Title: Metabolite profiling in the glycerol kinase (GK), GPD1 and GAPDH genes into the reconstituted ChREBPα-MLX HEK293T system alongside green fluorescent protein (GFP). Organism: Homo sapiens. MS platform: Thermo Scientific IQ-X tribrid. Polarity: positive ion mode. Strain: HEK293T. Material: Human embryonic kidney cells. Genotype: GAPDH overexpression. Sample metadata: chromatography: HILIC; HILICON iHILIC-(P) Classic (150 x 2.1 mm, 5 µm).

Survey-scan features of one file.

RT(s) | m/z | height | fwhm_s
256 | 276.145 | 4.8e5 | 15
256 | 190.108 | 4.4e5 | 22
256 | 86.060 | 1.9e5 | 22
256 | 86.097 | 1.7e5 | 21
256 | 186.088 | 1.7e5 | 7
256 | 176.092 | 1.0e5 | 9
256 | 158.109 | 9.8e4 | 10
256 | 229.096 | 5.9e4 | 9
256 | 226.108 | 5.7e4 | 9
256 | 288.156 | 4.7e4 | 10
256 | 236.095 | 4.4e4 | 7
258 | 276.181 | 2.8e5 | 15
258 | 207.113 | 2.7e5 | 10
258 | 298.115 | 1.7e5 | 10
258 | 152.057 | 1.4e5 | 10
258 | 332.146 | 6.0e4 | 22
258 | 292.140 | 3.9e4 | 13
259 | 208.064 | 1.1e5 | 9
259 | 309.091 | 7.0e4 | 10
259 | 191.103 | 5.8e4 | 9
259 | 268.118 | 3.9e4 | 6
261 | 315.228 | 3.7e5 | 9
261 | 274.093 | 2.0e5 | 9
261 | 292.103 | 1.8e5 | 12
261 | 226.083 | 1.5e5 | 7
261 | 324.129 | 1.2e5 | 13
261 | 159.115 | 8.1e4 | 9
262 | 252.123 | 1.2e5 | 10
262 | 362.086 | 1.1e5 | 7
264 | 201.087 | 6.2e5 | 9
264 | 184.061 | 6.1e5 | 9
264 | 173.092 | 1.6e5 | 9
264 | 147.077 | 1.3e5 | 16
264 | 110.072 | 5.3e4 | 24
264 | 160.097 | 5.0e4 | 6
265 | 173.129 | 4.7e5 | 10
265 | 479.179 | 2.4e5 | 12
265 | 375.250 | 2.2e5 | 9
265 | 287.161 | 2.0e5 | 7
265 | 430.390 | 2.0e5 | 7
265 | 436.187 | 1.6e5 | 12
265 | 192.087 | 1.6e5 | 6
265 | 169.097 | 6.3e4 | 12
265 | 133.080 | 4.8e4 | 12
267 | 146.118 | 6.1e5 | 12
267 | 159.065 | 5.5e5 | 12
267 | 83.060 | 4.3e5 | 95
267 | 384.177 | 3.2e5 | 9
267 | 100.112 | 2.2e5 | 19
267 | 428.374 | 1.8e5 | 7
267 | 760.584 | 1.8e5 | 12
267 | 532.254 | 1.7e5 | 27
267 | 260.150 | 1.6e5 | 10
267 | 253.130 | 1.5e5 | 12
267 | 425.207 | 1.3e5 | 12
267 | 713.372 | 1.3e5 | 10
267 | 311.127 | 1.1e5 | 12
267 | 76.039 | 1.0e5 | 6
268 | 166.652 | 1.2e5 | 10
268 | 212.074 | 1.1e5 | 10
270 | 107.049 | 5.7e5 | 10
270 | 85.029 | 2.9e5 | 12
270 | 148.076 | 2.2e5 | 9
270 | 435.271 | 2.2e5 | 7
270 | 190.086 | 1.8e5 | 9
270 | 268.134 | 1.7e5 | 6
270 | 237.088 | 1.4e5 | 6
270 | 230.104 | 1.2e5 | 53
270 | 165.524 | 1.2e5 | 10
270 | 77.039 | 1.1e5 | 10
270 | 548.297 | 1.1e5 | 12
270 | 93.070 | 8.3e4 | 10
270 | 218.991 | 7.8e4 | 12
270 | 451.199 | 5.7e4 | 15
271 | 219.137 | 4.8e5 | 12
271 | 298.115 | 2.0e5 | 12
271 | 118.065 | 1.8e5 | 10
271 | 379.165 | 1.5e5 | 6
271 | 91.054 | 1.5e5 | 10
271 | 261.145 | 1.1e5 | 19
271 | 761.588 | 7.5e4 | 13
271 | 79.054 | 7.1e4 | 13
273 | 234.097 | 1.3e5 | 6
273 | 404.218 | 6.8e4 | 9
273 | 217.292 | 5.4e4 | 12
274 | 241.155 | 6.0e5 | 32
274 | 227.043 | 2.9e5 | 7
274 | 171.076 | 1.8e5 | 13
274 | 211.069 | 1.6e5 | 7
274 | 139.098 | 1.3e5 | 10
274 | 166.104 | 7.4e4 | 8
274 | 714.375 | 7.3e4 | 4
277 | 115.070 | 6.1e4 | 29
279 | 88.076 | 2.4e5 | 14
279 | 192.033 | 5.9e4 | 8
279 | 164.057 | 5.8e4 | 8
279 | 358.165 | 4.0e4 | 12
280 | 402.359 | 2.5e5 | 11
280 | 306.149 | 1.9e5 | 15
280 | 461.255 | 1.5e5 | 12
280 | 192.087 | 1.0e5 | 22
280 | 228.086 | 8.0e4 | 20
280 | 341.183 | 7.9e4 | 26
280 | 274.093 | 7.4e4 | 26
280 | 228.110 | 7.2e4 | 17
280 | 292.103 | 5.9e4 | 25
280 | 310.202 | 5.5e4 | 25
280 | 186.088 | 5.2e4 | 17
280 | 400.245 | 4.7e4 | 22
280 | 365.208 | 4.6e4 | 25
280 | 252.123 | 4.4e4 | 26
280 | 203.075 | 4.3e4 | 20
280 | 248.124 | 4.2e4 | 8
280 | 138.066 | 3.9e4 | 23
282 | 466.197 | 4.7e5 | 12
282 | 312.112 | 2.6e5 | 9
282 | 227.139 | 2.6e5 | 20
282 | 205.082 | 2.4e5 | 8
282 | 76.076 | 1.8e5 | 6
282 | 214.091 | 1.6e5 | 39
282 | 243.038 | 1.4e5 | 8
282 | 342.170 | 1.2e5 | 17
282 | 250.082 | 1.0e5 | 17
282 | 189.124 | 9.0e4 | 28
282 | 227.064 | 9.0e4 | 8
282 | 212.165 | 8.8e4 | 25
282 | 174.076 | 8.8e4 | 23
282 | 202.180 | 8.3e4 | 22
282 | 267.109 | 8.2e4 | 8
282 | 158.154 | 8.0e4 | 22
282 | 228.113 | 6.9e4 | 19
282 | 219.110 | 5.6e4 | 19
282 | 188.111 | 5.1e4 | 19
282 | 100.076 | 4.0e4 | 20
283 | 112.052 | 1.0e5 | 11
283 | 129.066 | 9.7e4 | 36
283 | 210.113 | 9.4e4 | 11
283 | 218.103 | 6.1e4 | 21
283 | 228.089 | 6.1e4 | 15
283 | 341.157 | 4.9e4 | 11
285 | 113.048 | 1.2e5 | 9
285 | 266.055 | 1.1e5 | 26
285 | 144.107 | 5.1e4 | 6
285 | 187.071 | 4.5e4 | 9
286 | 219.171 | 2.0e5 | 8
286 | 111.055 | 1.5e5 | 14
286 | 173.092 | 8.5e4 | 26
286 | 112.054 | 7.1e4 | 9
286 | 413.142 | 4.4e4 | 9
286 | 95.024 | 4.2e4 | 8
288 | 201.124 | 6.5e5 | 20
288 | 168.066 | 3.8e5 | 20
288 | 99.055 | 2.0e5 | 23
288 | 172.097 | 1.9e5 | 11
288 | 88.112 | 1.6e5 | 25
288 | 151.144 | 1.1e5 | 6
288 | 123.079 | 7.0e4 | 23
288 | 162.113 | 4.6e4 | 9
288 | 200.184 | 4.1e4 | 23
288 | 226.144 | 4.0e4 | 20
289 | 190.108 | 4.1e5 | 25
289 | 326.147 | 3.4e5 | 11
289 | 148.061 | 1.8e5 | 14
289 | 216.098 | 1.7e5 | 8
289 | 207.124 | 1.2e5 | 23
289 | 285.120 | 1.1e5 | 8
289 | 203.139 | 1.1e5 | 22
289 | 259.052 | 9.9e4 | 23
289 | 194.154 | 9.2e4 | 23
289 | 239.139 | 8.6e4 | 25
289 | 231.171 | 7.1e4 | 11
289 | 322.162 | 6.5e4 | 14
289 | 112.087 | 6.4e4 | 25
289 | 287.161 | 5.7e4 | 22
289 | 219.085 | 5.4e4 | 14
289 | 196.097 | 5.0e4 | 22
289 | 219.108 | 4.7e4 | 18
289 | 162.022 | 4.6e4 | 19
291 | 123.055 | 6.6e5 | 20
291 | 280.140 | 4.1e5 | 12
291 | 102.128 | 3.3e5 | 25
291 | 160.097 | 1.8e5 | 9
291 | 176.038 | 1.7e5 | 30
291 | 150.055 | 1.6e5 | 22
291 | 186.113 | 1.4e5 | 19
291 | 191.085 | 1.2e5 | 9
291 | 102.091 | 1.2e5 | 9
291 | 102.055 | 1.0e5 | 20
291 | 126.066 | 1.0e5 | 8
291 | 262.129 | 8.8e4 | 15
291 | 310.177 | 8.1e4 | 25
291 | 306.077 | 7.8e4 | 20
291 | 340.133 | 7.4e4 | 20
291 | 165.114 | 7.3e4 | 22
291 | 236.150 | 6.0e4 | 8
291 | 227.114 | 5.6e4 | 22
291 | 284.161 | 5.1e4 | 23
291 | 164.092 | 4.6e4 | 9
291 | 120.102 | 4.0e4 | 19
293 | 139.050 | 4.7e5 | 8
